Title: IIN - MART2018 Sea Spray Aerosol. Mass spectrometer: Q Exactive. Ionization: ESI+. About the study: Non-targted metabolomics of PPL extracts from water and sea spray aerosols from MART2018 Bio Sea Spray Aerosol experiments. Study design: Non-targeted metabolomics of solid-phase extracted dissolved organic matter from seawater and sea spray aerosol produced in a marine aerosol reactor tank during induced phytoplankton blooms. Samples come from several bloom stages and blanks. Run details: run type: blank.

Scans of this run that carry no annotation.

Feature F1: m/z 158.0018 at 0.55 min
{78.9967, 67}
{97.0070, 362}
{106.9912, 394}
{116.9610, 40}
{125.0017, 1000}
{134.9715, 54}
{148.0174, 59}

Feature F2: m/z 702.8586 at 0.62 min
{90.9760, 381}
{158.9630, 474}
{226.9500, 1000}
{294.9368, 48}
{362.9241, 208}
{430.9114, 64}

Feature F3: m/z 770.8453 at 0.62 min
{90.9761, 321}
{158.9630, 405}
{226.9500, 1000}
{294.9369, 47}
{362.9238, 217}
{430.9103, 109}

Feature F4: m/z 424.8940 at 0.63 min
{90.9761, 1000}
{220.9331, 824}
{288.9201, 520}
{360.8491, 166}

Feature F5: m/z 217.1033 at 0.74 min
{128.9494, 35}
{134.8854, 159}
{152.8962, 176}
{152.9377, 216}
{170.9068, 93}
{170.9479, 85}
{175.9535, 33}
{193.8887, 38}
{202.9626, 32}
{217.1033, 1000}

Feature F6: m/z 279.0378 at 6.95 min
{80.9475, 135}
{149.0224, 1000}
{210.8955, 71}
{213.9206, 73}
{214.9224, 115}
{219.0554, 339}
{235.7552, 59}
{237.9083, 90}
{279.0389, 984}

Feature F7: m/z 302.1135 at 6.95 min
{84.9594, 106}
{135.0796, 66}
{161.8911, 51}
{237.9070, 1000}
{255.9177, 361}
{260.9232, 128}

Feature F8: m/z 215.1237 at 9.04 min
{102.0001, 1000}
{103.0039, 332}

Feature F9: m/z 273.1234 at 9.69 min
{203.0455, 1000}
{273.1215, 171}

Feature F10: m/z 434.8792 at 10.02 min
{98.9835, 66}
{115.0746, 336}
{146.9808, 323}
{203.0428, 80}
{221.0536, 134}
{321.1417, 1000}

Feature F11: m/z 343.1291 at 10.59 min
{91.8646, 30}
{95.0848, 66}
{105.0330, 38}
{163.0739, 74}
{177.1267, 46}
{240.2298, 53}
{283.1499, 57}
{302.0848, 48}
{313.1616, 35}
{343.1293, 1000}

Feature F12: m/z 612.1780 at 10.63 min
{91.0568, 1000}
{167.0544, 321}
{239.0934, 514}
{285.0071, 404}
{287.0049, 348}
{299.0602, 348}
{301.0574, 352}
{355.0675, 566}
{356.0684, 334}
{357.0657, 976}

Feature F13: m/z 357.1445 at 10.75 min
{83.0851, 31}
{95.0848, 13}
{159.0648, 19}
{185.1525, 27}
{297.0928, 87}
{297.1656, 29}
{316.2309, 23}
{327.1757, 310}
{357.1450, 1000}

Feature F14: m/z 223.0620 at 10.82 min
{91.0569, 58}
{112.9660, 53}
{121.1006, 36}
{140.9613, 44}
{149.0228, 42}
{158.9714, 79}
{181.9869, 41}
{207.0311, 85}
{209.0108, 42}
{223.0623, 1000}

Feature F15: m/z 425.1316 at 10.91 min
{247.1465, 52}
{250.1335, 47}
{343.1294, 244}
{357.1448, 1000}

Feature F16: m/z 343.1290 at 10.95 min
{81.0698, 48}
{97.1013, 30}
{163.0745, 66}
{183.1487, 30}
{240.2328, 30}
{259.2784, 30}
{283.1509, 75}
{302.0867, 60}
{313.1607, 55}
{343.1305, 1000}

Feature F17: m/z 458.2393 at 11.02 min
{171.1368, 121}
{283.1678, 55}
{339.2298, 837}
{357.1453, 63}
{376.3160, 1000}
{378.3235, 49}
{417.2017, 89}

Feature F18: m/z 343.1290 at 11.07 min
{162.1043, 22}
{163.0739, 26}
{193.1893, 22}
{231.1359, 62}
{253.1404, 41}
{283.1498, 30}
{287.1989, 63}
{302.0836, 30}
{313.1589, 32}
{343.1293, 1000}

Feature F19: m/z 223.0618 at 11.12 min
{91.0571, 45}
{112.0864, 58}
{114.1016, 51}
{136.0868, 47}
{155.1277, 40}
{177.1120, 107}
{205.1685, 55}
{207.0311, 108}
{223.0622, 1000}

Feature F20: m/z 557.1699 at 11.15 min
{91.0568, 984}
{223.0616, 490}
{224.0623, 427}
{225.0611, 419}
{287.0059, 395}
{300.0589, 393}
{301.0578, 440}
{356.0686, 602}
{357.0653, 689}
{358.0661, 1000}

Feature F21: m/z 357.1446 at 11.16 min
{83.0853, 39}
{91.0569, 21}
{123.0410, 26}
{185.1524, 41}
{209.0774, 38}
{287.0062, 27}
{297.0921, 80}
{297.1652, 66}
{327.1757, 489}
{357.1449, 1000}

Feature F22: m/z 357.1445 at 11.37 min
{83.0852, 44}
{159.0647, 18}
{185.1525, 53}
{209.0763, 42}
{297.0926, 68}
{297.1653, 70}
{327.1758, 440}
{357.1448, 1000}

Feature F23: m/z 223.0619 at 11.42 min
{91.0563, 48}
{112.0862, 38}
{136.0858, 31}
{177.1122, 40}
{181.1073, 34}
{207.0308, 65}
{209.0107, 60}
{223.0623, 1000}

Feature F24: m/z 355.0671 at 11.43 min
{79.0208, 178}
{91.0568, 1000}
{95.0153, 310}
{114.0726, 214}
{117.0722, 182}
{268.9756, 215}
{285.0080, 841}
{303.0184, 271}
{332.3047, 226}
{355.0675, 817}

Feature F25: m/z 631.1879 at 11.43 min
{91.0568, 1000}
{223.0620, 387}
{224.0626, 293}
{286.0079, 350}
{287.0052, 362}
{300.0592, 320}
{301.0577, 311}
{356.0685, 629}
{357.0656, 755}
{358.0659, 835}

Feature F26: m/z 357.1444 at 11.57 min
{83.0851, 42}
{123.0409, 26}
{137.0561, 27}
{159.0639, 21}
{185.1529, 39}
{209.0774, 62}
{297.0925, 111}
{297.1644, 83}
{327.1757, 477}
{357.1449, 1000}

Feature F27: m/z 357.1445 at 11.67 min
{83.0849, 27}
{123.0409, 23}
{159.0647, 20}
{185.1521, 54}
{209.0773, 50}
{297.0932, 92}
{297.1657, 71}
{316.1020, 30}
{327.1756, 457}
{357.1448, 1000}

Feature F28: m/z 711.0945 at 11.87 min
{90.9760, 46}
{371.1602, 1000}
{439.1476, 370}
{507.1344, 200}

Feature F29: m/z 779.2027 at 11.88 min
{90.9761, 39}
{91.0568, 48}
{158.9630, 37}
{226.9504, 53}
{287.0059, 35}
{357.0663, 43}
{371.1604, 869}
{439.1473, 381}
{507.1344, 258}
{779.2032, 1000}

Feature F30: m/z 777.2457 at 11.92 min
{91.0568, 1000}
{285.0071, 344}
{287.0056, 285}
{299.0579, 370}
{300.0592, 298}
{355.0672, 345}
{356.0684, 477}
{357.0655, 449}
{358.0650, 285}
{359.0266, 281}

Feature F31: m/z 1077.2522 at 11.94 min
{91.0572, 275}
{91.8690, 137}
{167.0544, 121}
{285.0091, 110}
{300.0591, 130}
{301.0580, 134}
{356.0678, 121}
{357.0648, 195}
{361.0244, 228}
{1077.2579, 1000}

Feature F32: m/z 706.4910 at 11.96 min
{327.0763, 114}
{371.1627, 56}
{372.1629, 45}
{383.1383, 274}
{439.2005, 537}
{495.2628, 1000}
{551.3247, 496}
{607.3877, 477}
{663.4491, 353}

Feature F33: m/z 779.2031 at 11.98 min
{90.9761, 57}
{91.0568, 59}
{226.9495, 41}
{287.0055, 32}
{301.0580, 35}
{357.0663, 33}
{371.1605, 711}
{439.1473, 285}
{507.1346, 219}
{779.2036, 1000}

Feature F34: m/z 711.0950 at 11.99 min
{90.9759, 42}
{371.1605, 1000}
{439.1478, 416}
{507.1350, 232}

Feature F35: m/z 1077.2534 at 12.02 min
{91.0568, 361}
{285.0078, 137}
{286.0091, 114}
{287.0049, 115}
{299.0598, 118}
{355.0670, 100}
{357.0664, 143}
{360.0273, 95}
{361.0246, 130}
{1077.2572, 1000}

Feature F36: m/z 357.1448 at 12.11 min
{83.0852, 34}
{91.8686, 28}
{159.0649, 40}
{185.1526, 39}
{297.0942, 107}
{297.1666, 56}
{315.0999, 104}
{316.1015, 587}
{327.1758, 445}
{357.1458, 1000}

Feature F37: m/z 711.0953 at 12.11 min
{371.1606, 1000}
{439.1476, 384}
{507.1346, 201}

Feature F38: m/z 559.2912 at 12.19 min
{87.9713, 46}
{316.1023, 62}
{370.9703, 55}
{528.1729, 49}
{559.2927, 1000}

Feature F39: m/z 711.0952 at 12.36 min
{371.1604, 1000}
{439.1476, 364}
{507.1349, 199}

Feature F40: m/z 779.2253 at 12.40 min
{91.0568, 1000}
{285.0072, 309}
{299.0589, 446}
{300.0600, 419}
{301.0577, 357}
{355.0677, 346}
{356.0684, 476}
{357.0659, 418}
{361.0240, 299}
{371.1606, 447}

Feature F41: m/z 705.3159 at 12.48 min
{357.1449, 905}
{371.1606, 1000}
{705.3160, 673}

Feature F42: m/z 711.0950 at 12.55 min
{90.9760, 41}
{158.9633, 40}
{371.1604, 1000}
{439.1471, 382}
{507.1348, 225}

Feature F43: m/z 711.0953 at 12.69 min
{90.9761, 42}
{371.1604, 1000}
{439.1473, 355}
{507.1344, 189}

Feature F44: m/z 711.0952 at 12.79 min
{90.9762, 47}
{371.1606, 1000}
{439.1476, 415}
{507.1344, 196}

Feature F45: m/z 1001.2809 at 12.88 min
{91.0568, 1000}
{167.0543, 276}
{285.0075, 366}
{299.0601, 491}
{300.0598, 328}
{355.0684, 523}
{356.0689, 408}
{357.0663, 319}
{359.0259, 443}
{360.0266, 335}

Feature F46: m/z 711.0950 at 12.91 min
{371.1606, 1000}
{439.1476, 379}
{507.1344, 199}

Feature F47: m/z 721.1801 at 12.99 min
{91.8642, 17}
{177.0128, 21}
{357.1472, 16}
{371.1605, 132}
{372.1621, 53}
{373.1589, 77}
{439.1453, 14}
{573.8683, 14}
{636.4237, 14}
{721.1816, 1000}

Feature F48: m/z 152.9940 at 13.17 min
{88.9518, 166}
{89.0014, 1000}
{98.0066, 558}
{100.0137, 277}
{101.0106, 173}
{111.9676, 735}
{112.0172, 681}
{117.9587, 312}
{129.9781, 366}
{135.9692, 193}

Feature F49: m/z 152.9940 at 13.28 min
{88.9519, 211}
{89.0014, 1000}
{98.0067, 507}
{100.0137, 266}
{101.0105, 177}
{111.9677, 817}
{112.0172, 533}
{117.9587, 247}
{129.9781, 416}
{135.9693, 173}
